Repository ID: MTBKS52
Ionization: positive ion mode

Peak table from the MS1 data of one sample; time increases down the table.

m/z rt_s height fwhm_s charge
445.117 250 2.8e1 3 -
585.093 250 7.1e0 4 -
665.099 250 4.0e1 3 -
182.973 251 8.0e0 6 -
634.182 254 1.1e1 4 -
111.023 255 4.3e1 19 -
186.962 255 3.0e1 6 -
1244.270 257 7.4e1 3 -
536.226 258 2.2e1 4 -
579.197 258 8.1e0 5 -
141.962 259 4.0e1 6 -
114.070 259 8.1e0 4 -
110.020 260 6.8e0 3 -
128.958 260 5.5e1 6 -
111.021 260 3.5e1 8 -
139.019 260 9.1e0 4 -
815.245 261 2.4e1 4 -
139.993 261 1.2e1 5 -
407.057 263 1.6e1 4 -
115.962 263 1.2e1 6 -
147.049 263 3.0e1 3 -
611.143 263 2.3e1 6 -
518.209 263 1.8e1 6 -
114.976 263 1.3e1 10 -
449.095 263 8.1e0 4 -
449.157 264 7.1e0 4 -
785.184 265 2.2e1 4 -
169.985 265 9.1e0 5 -
768.100 265 1.0e1 3 -
111.987 266 1.8e1 5 -
664.078 266 1.3e1 3 -
147.061 267 7.0e0 4 -
186.963 267 3.5e1 9 -
612.158 268 1.1e1 5 -
154.999 269 1.5e1 6 -
114.966 270 9.7e0 6 -
773.199 270 9.1e0 5 -
159.973 270 9.1e0 3 -
182.971 271 8.0e0 3 -
682.147 271 3.3e1 3 -
110.025 272 1.3e1 7 -
625.174 272 1.0e2 3 -
579.181 272 3.5e1 5 -
110.017 272 1.5e1 6 -
154.991 273 1.6e1 2 -
166.000 273 4.1e0 5 -
113.967 273 6.5e1 9 -
130.971 276 6.6e1 52 -
113.964 277 5.4e1 11 -
111.021 277 4.5e1 6 -
186.961 277 3.2e1 8 -
110.022 277 1.4e1 3 -
607.134 277 7.1e0 4 -
137.062 279 4.4e1 4 -
540.213 279 1.9e1 2 -
114.077 280 1.1e1 9 -
175.084 280 1.0e1 4 -
102.086 280 7.1e0 6 -
331.158 281 7.1e1 2 -
165.059 281 3.7e1 3 -
156.967 282 6.1e0 4 -
110.018 283 1.4e1 5 -
655.190 284 4.1e1 4 -
745.371 284 1.0e1 6 -
141.962 285 5.0e1 5 -
102.085 286 7.8e0 6 -
113.969 286 6.4e1 6 -
801.226 287 3.5e1 3 -
117.941 287 5.1e0 3 -
111.023 287 4.5e1 10 -
142.965 288 5.1e0 4 -
186.960 288 3.1e1 4 -
141.968 289 4.2e1 4 -
112.019 289 2.0e1 15 -
113.966 289 6.1e1 4 -
855.146 290 4.5e1 4 -
795.138 291 8.7e1 4 -
765.243 291 1.0e1 4 -
494.152 291 5.8e1 4 -
815.214 291 2.0e1 3 -
828.152 292 1.7e1 4 -
413.086 292 2.8e1 5 -
1594.263 293 4.6e1 6 -
649.104 293 3.7e1 4 -
810.128 293 2.4e1 4 -
156.972 293 7.6e0 4 -
946.401 294 1.3e1 4 -
509.134 295 2.9e1 3 -
112.019 295 1.8e1 4 -
348.075 295 1.3e1 5 -
129.058 295 8.7e0 4 -
186.960 296 3.4e1 4 -
113.967 298 6.1e1 7 -
127.973 298 4.1e0 5 -
130.002 298 5.1e0 6 -
779.341 298 3.2e0 5 -
331.094 299 5.1e0 3 -
172.004 299 1.2e1 5 -
595.175 300 5.5e1 4 -
156.975 300 1.3e1 4 -
569.827 300 8.8e1 3 -
594.274 301 3.6e1 4 -
159.964 301 9.3e0 5 -
565.151 302 3.3e1 3 -
115.967 302 2.2e1 13 -
139.028 302 8.1e0 3 -
538.229 302 7.3e0 5 -
693.100 302 5.1e0 4 -
114.968 303 1.4e1 5 -
184.995 303 9.0e0 3 -
102.025 304 5.9e0 7 -
128.955 304 6.5e1 14 -
141.966 304 4.5e1 9 -
102.089 304 7.1e0 4 -
112.019 305 2.4e1 5 -
241.882 305 1.1e1 6 -
141.005 305 9.1e0 5 -
113.965 306 5.8e1 7 -
442.245 306 2.2e1 3 -
794.119 307 2.1e1 4 -
100.509 307 1.7e1 9 -
156.977 307 1.1e1 4 -
595.174 307 8.6e1 5 -
137.977 308 6.8e0 4 -
115.964 308 1.8e1 6 -
114.074 309 9.1e0 7 -
149.024 309 6.1e0 6 -
648.061 309 5.1e0 6 -
799.225 311 3.4e1 5 -
112.973 311 1.0e1 4 -
112.956 311 7.1e0 4 -
785.243 311 5.1e0 4 -
799.182 311 4.4e1 4 -
434.128 312 6.3e1 4 -
477.272 312 1.4e1 3 -
128.960 313 5.6e1 4 -
154.999 313 1.8e1 5 -
111.983 314 2.4e1 7 -
114.077 314 1.4e1 5 -
833.225 314 5.1e0 4 -
123.048 314 1.5e1 3 -
110.019 315 1.9e1 5 -
102.088 315 8.1e0 4 -
186.963 316 4.1e1 7 -
117.957 316 8.1e0 5 -
163.046 316 1.2e1 3 -
149.031 317 1.7e1 5 -
139.029 317 8.3e0 8 -
214.189 318 8.5e1 2 -
1041.212 318 4.4e1 3 -
142.964 318 7.9e0 7 -
757.208 318 5.8e1 3 -
1530.277 318 3.6e1 3 -
354.084 318 2.0e1 5 -
955.256 319 9.2e1 3 -
558.092 319 2.9e1 3 -
508.103 319 1.6e1 4 -
102.092 320 1.1e1 5 -
113.967 320 6.7e1 21 -
845.224 321 7.1e1 4 -
101.048 321 6.1e0 5 -
111.978 322 2.0e1 6 -
186.967 322 4.4e1 12 -
114.073 322 1.4e1 5 -
110.015 323 1.4e1 4 -
139.969 323 7.4e0 5 -
102.026 324 5.1e0 4 -
100.509 325 1.6e1 3 -
156.967 325 1.3e1 3 -
112.516 325 6.9e0 5 -
117.963 325 9.9e0 4 -
303.903 325 8.1e0 4 -
139.025 325 4.5e0 4 -
156.992 326 8.1e0 8 -
464.162 327 5.1e0 2 -
741.194 327 1.2e1 4 -
126.971 327 8.5e0 5 -
129.051 327 6.1e0 3 -
102.088 327 5.2e0 4 -
112.019 328 2.6e1 9 -
172.000 328 1.5e1 4 -
139.021 329 7.0e0 4 -
128.954 330 7.1e1 16 -
117.965 330 5.1e0 4 -
112.960 330 1.7e1 4 -
114.072 331 1.3e1 4 -
111.522 331 9.1e0 8 -
156.965 331 9.4e0 4 -
178.998 331 3.0e0 4 -
720.232 332 8.1e1 3 -
171.992 333 1.2e1 6 -
155.978 333 5.1e0 6 -
113.970 334 6.6e1 5 -
111.984 334 2.8e1 6 -
110.520 334 3.6e0 4 -
159.967 335 1.5e1 9 -
139.022 336 1.1e1 6 -
102.086 336 6.1e0 3 -
804.289 336 3.0e0 5 -
154.992 337 1.8e1 5 -
